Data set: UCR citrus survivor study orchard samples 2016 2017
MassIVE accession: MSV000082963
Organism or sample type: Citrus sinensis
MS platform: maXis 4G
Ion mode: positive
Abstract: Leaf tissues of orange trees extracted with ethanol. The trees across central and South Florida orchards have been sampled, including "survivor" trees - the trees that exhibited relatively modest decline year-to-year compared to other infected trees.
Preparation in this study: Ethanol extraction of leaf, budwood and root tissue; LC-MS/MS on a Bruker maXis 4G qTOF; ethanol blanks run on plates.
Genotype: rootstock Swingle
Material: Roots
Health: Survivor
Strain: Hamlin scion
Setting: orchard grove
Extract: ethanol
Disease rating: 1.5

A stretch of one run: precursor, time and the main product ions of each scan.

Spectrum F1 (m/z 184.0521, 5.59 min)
mz = np.array([184.051, 182.055, 179.998, 179.981, 179.046, 177.976, 170.042, 164.905, 163.015, 162.969, 161.037, 160.962, 159.967, 157.060, 155.960, 154.020, 153.102, 152.030, 148.020, 143.989, 143.085, 142.980, 141.959, 133.971, 133.042, 131.968, 129.070, 129.018, 128.061, 127.978, 126.965, 119.026, 115.028, 102.967, 97.966, 84.954])
intensity = np.array([16, 8, 7, 7, 54, 10, 79, 9, 8, 7, 100, 7, 41, 6, 11, 9, 6, 27, 10, 7, 11, 9, 17, 9, 9, 9, 15, 11, 8, 8, 6, 8, 8, 6, 7, 9])

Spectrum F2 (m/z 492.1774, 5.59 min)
mz = np.array([282.108, 265.101, 264.099, 261.174, 251.069, 229.084])
intensity = np.array([21, 18, 100, 5, 17, 7])

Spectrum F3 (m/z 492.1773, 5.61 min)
mz = np.array([490.227, 489.226, 445.235, 401.243, 386.112, 305.130, 282.109, 265.099, 264.099, 252.065, 251.066, 229.088])
intensity = np.array([9, 15, 5, 6, 5, 5, 27, 15, 100, 4, 19, 5])

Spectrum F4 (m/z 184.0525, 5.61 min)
mz = np.array([182.051, 179.047, 173.044, 170.112, 170.041, 167.055, 164.037, 163.124, 161.173, 161.034, 159.967, 159.840, 159.003, 156.085, 155.087, 153.069, 153.028, 152.031, 149.064, 148.948, 143.021, 142.970, 141.955, 141.066, 137.003, 134.029, 133.039, 131.967, 125.971, 124.974, 106.025, 105.033, 97.974])
intensity = np.array([14, 34, 11, 6, 100, 5, 10, 6, 7, 34, 5, 10, 6, 6, 5, 5, 8, 9, 6, 7, 6, 9, 8, 9, 7, 5, 14, 4, 10, 6, 8, 6, 6])

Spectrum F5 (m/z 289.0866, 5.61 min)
mz = np.array([287.150, 284.073, 283.021, 278.834, 277.071, 275.075, 273.063, 270.057, 267.220, 267.031, 266.788, 266.070, 257.795, 257.069, 251.069, 251.043, 248.062, 247.877, 242.120, 229.084, 223.074, 219.913, 213.055, 211.058, 175.038, 174.051, 170.040, 162.027, 161.040, 159.046, 155.084, 147.103, 133.040, 106.087])
intensity = np.array([4, 5, 7, 6, 6, 94, 13, 5, 6, 8, 5, 100, 5, 35, 17, 7, 15, 6, 10, 65, 5, 5, 24, 5, 18, 5, 10, 5, 6, 13, 8, 5, 4, 4])

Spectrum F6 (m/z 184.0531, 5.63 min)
mz = np.array([184.053, 182.053, 181.132, 181.085, 180.012, 179.045, 178.998, 177.979, 176.982, 175.036, 173.043, 170.040, 161.036, 160.166, 159.971, 157.057, 157.039, 155.057, 152.031, 143.127, 143.023, 141.957, 139.013, 133.041, 131.971, 128.062, 124.037, 114.044, 106.036, 105.033, 97.988, 97.969, 84.960])
intensity = np.array([27, 14, 10, 7, 18, 59, 6, 11, 10, 8, 12, 56, 95, 16, 30, 13, 6, 9, 42, 12, 24, 14, 8, 10, 9, 8, 12, 8, 19, 100, 15, 14, 7])

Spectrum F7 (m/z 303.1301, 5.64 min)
mz = np.array([299.902, 290.080, 288.064, 287.186, 287.081, 286.075, 283.224, 282.098, 277.059, 274.105, 273.814, 272.305, 272.060, 270.079, 269.069, 262.107, 261.039, 258.915, 257.040, 249.116, 244.062, 240.108, 233.134, 231.072, 218.109, 217.107, 215.059, 208.120, 192.034, 191.045, 181.082, 180.041, 144.052, 128.058, 121.027, 113.967])
intensity = np.array([39, 46, 26, 24, 91, 80, 37, 41, 28, 27, 33, 26, 56, 33, 57, 61, 31, 30, 24, 96, 63, 100, 44, 31, 26, 33, 29, 25, 25, 26, 24, 25, 27, 31, 31, 27])

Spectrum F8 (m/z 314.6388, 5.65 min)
mz = np.array([283.121, 274.121, 272.252, 271.110, 263.175, 262.102, 261.119, 257.079, 252.320, 252.116, 249.112, 248.100, 241.111, 240.108, 236.108, 232.131, 231.107, 229.085, 228.090, 227.121, 221.078, 219.084, 218.114, 217.101, 215.083, 215.040, 206.076, 199.089, 195.115, 192.092, 189.093, 189.073, 187.037, 179.089, 155.089, 149.056])
intensity = np.array([4, 9, 5, 11, 5, 8, 5, 8, 4, 6, 54, 6, 15, 100, 5, 5, 6, 9, 10, 9, 5, 19, 14, 9, 14, 5, 23, 5, 6, 7, 4, 5, 5, 4, 5, 11])

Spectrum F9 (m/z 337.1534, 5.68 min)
mz = np.array([337.154, 335.237, 328.139, 323.157, 318.104, 312.923, 308.159, 293.967, 292.889, 288.138, 286.130, 279.110, 265.108, 264.092, 262.145, 258.097, 256.102, 247.832, 246.086, 244.119, 232.087, 230.120, 229.079, 217.023, 216.087, 172.056, 170.045, 153.019, 151.008, 143.084])
intensity = np.array([100, 1, 3, 1, 1, 1, 1, 1, 1, 1, 2, 1, 1, 1, 1, 1, 1, 1, 1, 1, 3, 1, 2, 1, 1, 1, 1, 1, 1, 1])

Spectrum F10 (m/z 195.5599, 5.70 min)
mz = np.array([194.037, 193.055, 192.981, 191.060, 189.048, 186.991, 184.057, 182.050, 181.042, 179.046, 178.943, 174.978, 170.040, 163.027, 162.036, 161.037, 159.115, 155.084, 153.115, 152.030, 151.022, 143.025, 133.045, 127.053, 105.021])
intensity = np.array([5, 50, 6, 6, 5, 4, 11, 36, 4, 66, 7, 14, 100, 5, 5, 90, 4, 24, 5, 32, 5, 10, 10, 9, 8])

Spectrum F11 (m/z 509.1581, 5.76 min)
mz = np.array([506.152, 410.120, 401.114, 299.088, 282.081, 281.077, 269.079, 260.097, 259.097, 251.067, 229.086])
intensity = np.array([5, 5, 12, 33, 11, 100, 9, 5, 21, 33, 7])

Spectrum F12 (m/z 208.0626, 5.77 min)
mz = np.array([208.063, 200.099, 200.049, 198.037, 197.058, 196.764, 196.032, 194.052, 193.013, 187.072, 186.072, 185.232, 185.047, 183.076, 179.027, 176.043, 170.032, 163.053, 159.028, 157.016, 155.031, 151.028, 145.068, 128.064, 125.982])
intensity = np.array([53, 5, 10, 6, 16, 5, 4, 98, 5, 5, 4, 6, 100, 6, 7, 12, 6, 7, 6, 4, 5, 5, 5, 4, 5])
